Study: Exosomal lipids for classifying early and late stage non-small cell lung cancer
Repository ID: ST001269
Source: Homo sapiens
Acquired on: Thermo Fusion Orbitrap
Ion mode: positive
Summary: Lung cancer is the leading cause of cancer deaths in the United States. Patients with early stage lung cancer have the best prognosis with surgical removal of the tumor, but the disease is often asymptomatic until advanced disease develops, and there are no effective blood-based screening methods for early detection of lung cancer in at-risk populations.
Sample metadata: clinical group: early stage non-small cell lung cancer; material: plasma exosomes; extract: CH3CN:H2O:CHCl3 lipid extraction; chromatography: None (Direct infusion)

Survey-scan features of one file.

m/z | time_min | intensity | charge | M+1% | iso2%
500.379 | 0.70 | 1.0e5 | - | - | -
464.358 | 0.70 | 9.8e4 | - | - | -
480.249 | 0.70 | 9.5e4 | - | - | -
684.417 | 0.70 | 9.3e4 | - | - | -
592.318 | 0.70 | 9.2e4 | - | - | -
530.333 | 0.70 | 8.9e4 | - | - | -
383.141 | 0.70 | 8.8e4 | - | - | -
416.213 | 0.70 | 8.8e4 | - | - | -
457.293 | 0.70 | 8.4e4 | - | - | -
202.078 | 0.79 | 3.6e6 | - | - | -
758.570 | 0.79 | 1.1e6 | 1 | 47 | 10
173.449 | 0.79 | 1.5e5 | - | - | -
385.126 | 0.79 | 8.7e4 | - | - | -
338.342 | 0.88 | 5.2e6 | - | - | -
754.617 | 0.88 | 9.6e5 | - | - | -
760.585 | 0.88 | 5.0e5 | - | - | -
210.170 | 0.88 | 8.6e4 | - | - | -
600.394 | 0.88 | 8.4e4 | - | - | -
788.608 | 0.88 | 7.0e4 | - | - | -
416.132 | 0.88 | 6.6e4 | - | - | -
391.230 | 0.96 | 9.9e4 | - | - | -
505.863 | 1.05 | 4.6e4 | - | - | -
794.606 | 1.23 | 4.4e4 | - | - | -
831.805 | 1.23 | 4.3e4 | - | - | -
772.585 | 1.23 | 3.8e4 | - | - | -
445.288 | 1.32 | 4.2e4 | - | - | -
789.620 | 1.32 | 4.1e4 | - | - | -
437.875 | 1.32 | 3.4e4 | - | - | -
300.700 | 1.32 | 3.3e4 | - | - | -
668.625 | 1.41 | 1.2e5 | - | - | -
685.415 | 1.41 | 1.1e5 | - | - | -
365.105 | 1.41 | 5.2e4 | - | - | -
698.662 | 1.41 | 4.7e4 | - | - | -
424.282 | 1.41 | 3.2e4 | - | - | -
692.835 | 1.50 | 1.4e5 | - | - | -
701.410 | 1.50 | 1.1e5 | 1 | 47 | -
760.822 | 1.50 | 8.5e4 | - | - | -
651.866 | 1.50 | 7.5e4 | - | - | -
614.818 | 1.50 | 7.1e4 | - | - | -
626.844 | 1.50 | 6.7e4 | - | - | -
573.850 | 1.50 | 5.5e4 | - | - | -
641.837 | 1.50 | 5.5e4 | - | - | -
1590.540 | 1.50 | 4.4e4 | - | - | -
548.828 | 1.50 | 4.0e4 | - | - | -
204.084 | 1.50 | 3.9e4 | - | - | -
194.147 | 1.50 | 3.6e4 | - | - | -
389.127 | 1.50 | 3.4e4 | - | - | -
635.880 | 1.50 | 3.3e4 | - | - | -
474.270 | 1.59 | 3.7e4 | - | - | -
624.847 | 1.68 | 2.1e5 | - | - | -
447.904 | 1.68 | 9.8e4 | - | - | -
515.891 | 1.68 | 9.5e4 | - | - | -
682.806 | 1.68 | 5.2e4 | - | - | -
243.942 | 1.68 | 3.4e4 | - | - | -
696.607 | 1.77 | 3.7e4 | - | - | -
270.170 | 1.77 | 3.1e4 | - | - | -
647.459 | 1.86 | 7.5e5 | 1 | 45 | -
1022.770 | 1.86 | 6.7e4 | 1 | 61 | -
669.441 | 1.86 | 6.7e4 | 1 | 54 | -
686.418 | 1.86 | 4.7e4 | - | - | -
711.548 | 1.86 | 3.9e4 | - | - | -
804.551 | 1.86 | 3.3e4 | - | - | -
687.548 | 1.95 | 1.2e5 | 1 | 51 | -
788.616 | 1.95 | 8.3e4 | - | - | -
437.193 | 1.95 | 4.3e4 | - | - | -
1210.813 | 1.95 | 3.1e4 | 1 | 90 | -
310.238 | 1.95 | 3.0e4 | - | - | -
786.601 | 2.04 | 4.7e5 | - | - | -
874.786 | 2.04 | 2.9e5 | - | - | -
808.585 | 2.04 | 1.6e5 | - | - | -
429.089 | 2.04 | 5.2e4 | - | - | -
299.314 | 2.04 | 4.2e4 | - | - | -
218.139 | 2.04 | 3.9e4 | - | - | -
403.233 | 2.04 | 3.8e4 | - | - | -
1001.792 | 2.04 | 3.7e4 | - | - | -
813.620 | 2.04 | 3.6e4 | - | - | -
744.510 | 2.04 | 3.1e4 | - | - | -
411.431 | 2.04 | 2.7e4 | - | - | -
881.757 | 2.13 | 6.8e4 | - | - | -
204.093 | 2.13 | 4.5e4 | - | - | -
822.482 | 2.13 | 4.3e4 | - | - | -
820.739 | 2.13 | 3.7e4 | - | - | -
1009.911 | 2.13 | 3.7e4 | - | - | -
468.441 | 2.13 | 3.2e4 | - | - | -
907.773 | 2.13 | 3.1e4 | - | - | -
239.162 | 2.13 | 2.9e4 | - | - | -
337.329 | 2.13 | 2.7e4 | - | - | -
806.508 | 2.22 | 5.7e4 | - | - | -
582.751 | 2.22 | 3.5e4 | - | - | -
251.185 | 2.22 | 3.1e4 | - | - | -
871.758 | 2.22 | 2.9e4 | - | - | -
695.574 | 2.31 | 1.3e5 | - | - | -
362.330 | 2.31 | 5.0e4 | - | - | -
683.490 | 2.31 | 3.7e4 | - | - | -
903.741 | 2.31 | 3.5e4 | - | - | -
768.590 | 2.31 | 3.1e4 | - | - | -
274.274 | 2.31 | 3.0e4 | - | - | -
756.554 | 2.40 | 4.0e4 | - | - | -
601.192 | 2.40 | 3.6e4 | - | - | -
648.577 | 2.40 | 3.0e4 | - | - | -
